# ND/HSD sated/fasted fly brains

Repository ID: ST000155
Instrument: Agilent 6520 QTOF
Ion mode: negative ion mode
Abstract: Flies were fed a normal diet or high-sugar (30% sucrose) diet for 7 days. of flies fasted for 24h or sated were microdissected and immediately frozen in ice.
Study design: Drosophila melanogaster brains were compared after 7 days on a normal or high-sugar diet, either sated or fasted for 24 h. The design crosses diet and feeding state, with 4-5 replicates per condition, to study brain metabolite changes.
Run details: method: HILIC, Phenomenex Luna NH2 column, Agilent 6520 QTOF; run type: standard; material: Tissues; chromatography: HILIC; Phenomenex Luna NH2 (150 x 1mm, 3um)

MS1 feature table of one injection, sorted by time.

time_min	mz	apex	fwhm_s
27.20	452.831	5.3e2	12
27.22	198.955	1.1e3	35
27.22	168.964	9.2e2	46
27.22	614.783	8.4e2	104
27.22	397.042	7.5e2	43
27.22	120.037	6.4e2	33
27.22	984.001	6.3e2	53
27.22	778.774	5.5e2	12
27.22	538.811	5.5e2	10
27.22	318.149	5.3e2	46
27.24	285.049	1.1e3	57
27.24	432.832	1.1e3	113
27.24	116.999	9.1e2	28
27.24	461.296	6.2e2	7
27.24	296.887	5.9e2	14
27.25	253.020	1.1e3	67
27.25	59.015	1.0e3	19
27.25	209.932	9.8e2	24
27.25	319.888	8.8e2	46
27.25	295.891	7.4e2	31
27.25	716.759	6.9e2	52
27.25	561.815	6.8e2	14
27.25	804.763	6.7e2	22
27.25	271.161	6.7e2	13
27.25	216.915	5.5e2	23
27.27	554.817	1.3e3	75
27.27	330.987	1.1e3	10
27.27	640.787	8.5e2	21
27.27	562.836	6.6e2	10
27.27	192.069	6.5e2	15
27.29	312.981	9.8e2	23
27.29	120.040	6.7e2	30
27.29	417.872	6.2e2	65
27.30	330.982	1.1e3	10
27.30	141.016	7.9e2	55
27.30	684.788	7.6e2	23
27.30	215.916	6.6e2	15
27.30	197.905	6.2e2	22
27.32	330.913	1.3e3	17
27.32	416.270	1.1e3	33
27.32	640.780	9.5e2	36
27.32	356.996	7.4e2	25
27.32	736.764	5.4e2	29
27.34	444.972	6.4e2	11
27.34	430.970	6.1e2	22
27.34	290.905	5.6e2	36
27.35	317.894	7.5e2	13
27.35	786.757	7.3e2	31
27.35	211.924	5.9e2	15
27.35	350.110	5.8e2	21
27.35	434.828	5.7e2	10
27.35	475.035	5.7e2	9
27.37	502.841	1.0e3	7
27.37	672.749	8.9e2	24
27.37	343.993	8.4e2	26
27.37	461.309	7.6e2	12
27.37	555.817	5.6e2	8
27.37	594.960	5.5e2	4
27.39	595.780	1.2e3	8
27.39	143.108	1.2e3	16
27.39	289.909	6.9e2	69
27.40	199.170	9.5e2	24
27.40	317.892	8.0e2	22
27.40	192.069	7.0e2	39
27.42	287.912	1.3e3	54
27.42	272.884	9.4e2	9
27.42	285.096	9.2e2	11
27.42	337.063	9.0e2	24
27.42	177.040	7.6e2	25
27.45	657.798	9.9e2	7
27.45	313.905	8.1e2	33
27.45	597.819	7.8e2	5
27.47	422.854	6.6e2	10
27.47	296.881	5.8e2	5
27.47	674.782	5.7e2	18
27.47	864.735	5.5e2	96
27.49	227.203	1.3e3	13
27.49	152.934	1.1e3	12
27.49	275.883	8.4e2	8
27.50	285.101	9.1e2	13
27.50	249.159	7.2e2	23
27.50	492.805	6.6e2	20
27.50	459.309	6.3e2	12
27.52	176.928	9.2e2	7
27.52	209.068	6.9e2	26
27.52	517.092	6.0e2	8
27.52	762.759	5.5e2	9
27.54	291.085	1.3e3	34
27.54	639.783	1.3e3	66
27.54	175.958	1.0e3	6
27.54	516.803	8.7e2	12
27.54	559.807	6.8e2	33
27.54	362.896	6.1e2	38
27.55	366.887	9.1e2	58
27.55	168.962	8.6e2	25
27.55	332.904	7.7e2	12
27.55	205.159	6.3e2	13
27.55	673.761	5.8e2	44
27.57	249.162	7.5e2	14
27.59	439.110	7.4e2	7
27.60	330.913	1.1e3	13
27.60	613.784	9.6e2	70
27.60	293.179	9.0e2	15
27.60	735.766	5.4e2	35
27.62	176.930	1.2e3	11
27.62	155.060	1.1e3	36
27.62	786.752	9.9e2	9
27.62	379.906	8.9e2	20
27.62	225.513	8.6e2	13
27.62	209.931	8.5e2	7
27.62	285.095	7.8e2	11
27.62	213.013	6.1e2	14
27.62	195.031	5.8e2	18
27.62	198.951	5.7e2	8
27.64	356.849	6.4e2	14
27.64	94.980	5.7e2	14
27.65	595.784	1.2e3	10
27.65	152.931	9.1e2	8
27.65	760.766	8.9e2	45
27.65	312.986	7.6e2	14
27.67	293.175	8.8e2	12
27.67	319.886	8.4e2	26
27.67	630.798	8.3e2	48
27.67	168.967	5.5e2	8
27.69	198.957	6.5e2	12
27.69	492.797	5.5e2	20
27.69	432.261	5.4e2	29
27.70	272.882	8.8e2	40
27.70	734.761	7.7e2	13
27.70	597.813	5.5e2	13
27.72	434.968	6.3e2	82
27.74	544.845	7.0e2	38
27.74	654.749	6.2e2	53
27.74	116.999	6.2e2	14
27.74	494.950	5.5e2	12
27.75	658.785	7.0e2	10
27.75	330.845	6.2e2	23
27.75	247.048	6.0e2	11
27.77	622.823	8.3e2	64
27.77	551.816	8.2e2	37
27.77	804.764	5.6e2	20
27.77	209.070	5.5e2	6
27.79	657.796	1.2e3	5
27.79	291.087	1.1e3	18
27.79	235.917	6.0e2	10
27.79	317.889	5.9e2	11
27.82	491.808	7.7e2	12
27.84	554.814	8.6e2	7
27.84	358.880	8.5e2	37
27.85	478.838	1.0e3	56
27.85	672.755	8.0e2	23
27.85	290.906	6.1e2	20
27.87	233.043	1.0e3	10
27.87	516.807	9.4e2	10
27.87	193.055	7.3e2	27
27.87	115.076	7.2e2	21
27.87	177.041	6.8e2	16
27.89	400.860	9.3e2	18
27.89	285.098	8.1e2	34
27.89	337.063	7.2e2	8
27.90	597.806	6.3e2	14
27.90	356.849	5.5e2	14
27.92	272.878	7.8e2	7
27.92	247.044	5.4e2	8
27.92	761.765	5.4e2	15
27.92	366.883	5.3e2	9
27.94	956.972	1.2e3	77
27.94	283.263	1.1e3	15
27.94	166.021	9.0e2	8
27.95	287.913	1.1e3	17
27.95	330.911	9.6e2	27
27.95	683.788	7.3e2	43
27.95	289.909	6.5e2	44
27.95	640.784	6.1e2	13
27.95	198.954	5.8e2	18
27.95	209.071	5.6e2	11
27.97	596.811	1.2e3	9
27.97	260.919	1.1e3	18
27.97	657.791	1.1e3	25
27.97	171.138	9.9e2	41
28.00	621.821	6.0e2	28
28.00	276.875	5.9e2	24
28.02	595.780	1.1e3	42
28.02	379.909	8.5e2	13
28.02	116.999	6.2e2	13
28.04	152.931	8.3e2	21
28.04	690.764	6.9e2	5
28.04	492.802	6.4e2	10
28.04	417.078	5.4e2	7
28.05	166.023	1.1e3	24
28.05	233.041	7.4e2	8
28.05	400.864	6.5e2	35
28.05	538.809	6.0e2	8
28.05	293.179	5.5e2	8
28.05	699.798	5.3e2	12
28.07	708.776	8.0e2	38
28.09	291.086	1.0e3	6
28.10	431.834	9.0e2	29
28.10	968.002	7.3e2	24
28.10	276.928	5.9e2	27
28.10	317.887	5.3e2	11
28.12	596.797	1.1e3	7
28.12	554.819	8.7e2	48
28.12	983.992	7.3e2	9
28.14	366.888	7.4e2	17
28.14	177.037	7.0e2	22
28.14	254.909	5.6e2	5
28.15	287.911	1.3e3	32
28.15	150.938	7.9e2	21
28.17	434.966	6.6e2	11
28.20	655.794	9.0e2	61
28.22	116.999	5.5e2	25
28.24	313.906	5.5e2	16
28.27	330.916	9.4e2	11
28.27	516.799	7.9e2	11
28.27	350.109	5.9e2	11
28.29	374.860	5.6e2	15
28.30	968.007	6.6e2	9
28.30	593.773	6.0e2	13
28.32	595.789	9.3e2	10
28.32	658.791	7.7e2	31
28.32	516.806	6.8e2	13
28.34	435.084	1.2e3	33
28.34	176.044	1.1e3	10
28.35	233.042	6.3e2	11
28.35	177.039	5.6e2	7
28.37	260.920	1.1e3	33
28.37	195.032	7.6e2	24
28.39	417.075	7.3e2	18
28.39	544.843	6.2e2	6
28.39	458.068	5.4e2	21
28.42	196.904	8.9e2	20
28.42	339.902	6.7e2	11
28.45	235.182	1.1e3	21
28.45	366.884	7.4e2	7
28.45	254.910	6.2e2	6
28.47	152.932	6.5e2	30
28.49	983.985	6.0e2	17
28.50	366.887	9.7e2	5
28.50	417.071	6.5e2	8
28.52	291.086	8.0e2	12
28.52	657.789	7.6e2	15
28.52	807.992	5.6e2	29
28.54	150.938	9.0e2	31
28.54	372.866	8.9e2	40
28.54	253.022	6.8e2	19
28.55	235.184	1.2e3	24
28.55	399.867	1.2e3	8
28.55	630.800	7.3e2	12
28.55	276.932	6.5e2	16
28.55	134.973	6.4e2	61
28.59	314.904	1.1e3	51
28.59	177.041	9.3e2	23
28.59	374.855	7.3e2	27
28.59	550.769	6.5e2	57
28.59	330.849	5.4e2	52
28.60	413.822	1.2e3	11
28.60	356.995	8.5e2	76
28.60	639.778	8.3e2	18
28.60	330.912	8.2e2	20
28.60	786.754	5.3e2	27
28.62	285.046	8.9e2	7
28.62	371.867	7.2e2	59
28.62	593.781	6.2e2	18
28.62	313.908	5.3e2	10
28.65	115.077	6.7e2	40
28.67	364.891	1.1e3	41
28.67	501.835	8.8e2	6
28.67	247.052	6.9e2	8
28.67	122.033	6.2e2	17
28.67	655.785	5.4e2	11
28.69	254.904	6.3e2	31
28.69	356.846	5.7e2	18
28.69	289.912	5.4e2	13
28.70	1000.924	1.2e3	69
28.70	339.897	8.6e2	54
28.72	968.008	8.4e2	13
28.74	293.177	7.6e2	48
28.75	260.922	9.1e2	10
28.75	193.057	6.0e2	8
28.75	120.037	5.8e2	31
28.77	716.758	5.7e2	13
28.79	614.788	6.3e2	34
28.79	559.804	5.5e2	6
28.80	1030.013	9.4e2	141
28.80	478.837	7.9e2	45
28.80	209.066	5.5e2	12
28.80	195.036	5.4e2	6
28.82	268.156	5.7e2	13
28.84	233.046	7.6e2	11
28.85	259.921	1.3e3	77
28.85	276.930	6.5e2	9
28.87	285.102	1.2e3	11
28.87	174.058	1.0e3	27
28.87	173.074	7.6e2	21
28.87	272.880	7.0e2	9
28.87	630.793	6.0e2	33
28.89	186.973	1.4e3	18
28.89	356.993	9.4e2	51
28.89	195.034	8.1e2	34
28.89	260.917	7.9e2	7
28.90	137.937	9.0e2	44
28.90	353.859	7.2e2	22
28.90	330.982	6.3e2	16
28.90	459.828	6.2e2	64
28.94	413.856	1.0e3	9
28.94	177.041	8.1e2	17
28.94	560.806	8.0e2	49
28.94	354.859	7.5e2	8
28.95	330.911	8.7e2	12
28.95	379.907	7.8e2	42
28.97	235.180	1.1e3	15
28.97	595.787	9.1e2	16
28.97	212.915	7.1e2	37
28.97	760.771	6.1e2	26
28.99	294.889	1.4e3	106
28.99	516.803	9.1e2	23
28.99	330.916	8.8e2	64
28.99	287.910	8.1e2	16
28.99	640.780	6.4e2	64
28.99	593.780	6.2e2	22
29.00	637.788	6.8e2	28
29.00	658.789	6.3e2	20
29.00	494.952	5.3e2	56
29.02	501.838	9.8e2	42
29.02	417.079	5.8e2	8
29.02	436.088	5.8e2	8
29.02	502.841	5.4e2	32
29.02	621.825	5.3e2	43
29.04	435.084	1.1e3	25
29.04	287.914	9.6e2	35
29.04	205.160	8.6e2	7
29.04	198.954	6.6e2	27
29.04	313.908	5.3e2	13
29.05	196.906	1.1e3	21
29.07	285.048	1.1e3	51
29.07	285.098	1.0e3	6
29.09	682.788	8.7e2	75
29.09	152.930	7.4e2	23
29.10	622.818	6.3e2	24
29.10	266.152	6.1e2	12
29.12	544.851	5.5e2	6
29.14	294.891	1.2e3	7
29.14	639.787	8.0e2	38
29.14	291.094	6.7e2	10
29.15	143.108	8.9e2	24
29.15	958.974	5.8e2	75
29.15	330.984	5.8e2	14
29.17	293.176	6.5e2	32
29.19	374.853	7.5e2	33
29.19	227.200	7.2e2	38
29.20	537.806	8.2e2	35
29.20	734.767	5.9e2	54
29.24	520.848	1.1e3	59
29.24	379.910	6.3e2	9
29.25	209.934	7.2e2	27
29.25	366.885	5.8e2	43
29.27	364.892	8.8e2	7
29.27	595.782	8.1e2	17
29.27	672.747	5.6e2	15
29.29	193.054	8.3e2	41
29.29	353.855	6.4e2	24
29.29	581.815	5.8e2	43
29.30	285.100	1.1e3	22
29.30	596.814	8.9e2	12
29.30	658.790	6.9e2	45
29.30	516.801	5.5e2	11
29.32	312.983	6.9e2	32
29.34	199.171	8.5e2	44
29.34	554.816	8.4e2	46
29.34	114.925	8.0e2	11
29.35	339.896	6.1e2	8
29.35	417.070	5.7e2	16
29.37	253.019	1.0e3	40
29.37	137.936	8.7e2	55
29.37	372.865	7.1e2	40
29.37	417.076	7.1e2	20
29.39	499.843	9.4e2	59
29.39	173.077	7.1e2	74
29.39	478.837	6.8e2	9
29.39	138.940	5.5e2	11
29.40	413.822	1.1e3	12
29.40	196.909	8.0e2	6
29.40	379.908	6.5e2	41
29.42	691.976	9.3e2	68
29.42	260.919	8.1e2	22
29.42	640.782	6.1e2	24
29.42	272.879	5.4e2	15
29.44	314.903	9.9e2	34
29.44	212.911	7.8e2	10
29.44	176.929	6.0e2	5
29.45	120.037	9.7e2	29
29.45	138.936	9.0e2	20
29.45	177.041	8.4e2	30
29.45	254.908	7.1e2	30
29.45	134.972	5.9e2	69
29.47	596.802	9.3e2	35
29.49	490.803	8.9e2	27
29.49	630.794	6.0e2	27
29.50	622.825	6.2e2	15
